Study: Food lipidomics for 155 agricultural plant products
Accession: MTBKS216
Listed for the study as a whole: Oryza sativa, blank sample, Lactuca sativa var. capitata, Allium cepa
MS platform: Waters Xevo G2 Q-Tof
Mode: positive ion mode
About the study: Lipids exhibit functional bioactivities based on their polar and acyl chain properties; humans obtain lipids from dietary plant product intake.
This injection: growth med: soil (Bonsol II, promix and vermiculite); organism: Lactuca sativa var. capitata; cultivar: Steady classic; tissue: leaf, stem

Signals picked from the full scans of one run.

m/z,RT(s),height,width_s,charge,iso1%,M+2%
200.0618,787,3.1e2,3,-,-,-
1275.7259,788,3.6e2,3,-,-,-
1276.0552,788,3.3e2,6,-,-,-
139.0481,788,3.3e2,2,-,-,-
207.1568,788,3.6e2,2,-,-,-
186.0427,789,3.6e2,3,-,-,-
690.4952,789,3.4e2,2,-,-,-
712.4827,789,6.1e2,2,-,-,-
1275.3985,789,3.4e2,3,-,-,-
147.9316,790,1.0e3,8,-,-,-
186.0460,790,3.2e2,2,-,-,-
167.0160,791,3.3e2,2,-,-,-
103.9551,791,3.1e2,3,-,-,-
190.9571,791,8.1e2,6,-,-,-
188.9538,792,6.6e2,3,-,-,-
712.4859,793,4.4e2,2,-,-,-
714.5113,794,3.1e2,2,-,-,-
182.9854,794,6.8e2,1,-,-,-
188.9571,795,8.3e2,2,-,-,-
197.0002,795,3.7e2,3,-,-,-
129.1019,795,4.0e2,2,-,-,-
169.1316,795,4.1e2,1,-,-,-
103.9549,796,5.7e2,4,-,-,-
171.1483,796,3.7e2,3,-,-,-
190.9619,797,6.7e2,4,-,-,-
118.0860,797,4.7e2,3,-,-,-
241.2045,797,3.2e2,2,-,-,-
171.1456,799,3.7e2,2,-,-,-
190.9562,799,6.9e2,7,-,-,-
149.9328,800,7.4e2,3,-,-,-
188.9557,801,8.6e2,4,-,-,-
171.1550,801,3.2e2,2,-,-,-
149.9297,801,6.2e2,2,-,-,-
190.9624,801,5.8e2,2,-,-,-
714.4799,802,3.6e2,2,-,-,-
105.9542,803,4.0e2,1,-,-,-
196.9971,803,3.1e2,2,-,-,-
190.9556,804,8.1e2,2,-,-,-
105.9507,804,4.6e2,5,-,-,-
188.9583,805,8.7e2,6,-,-,-
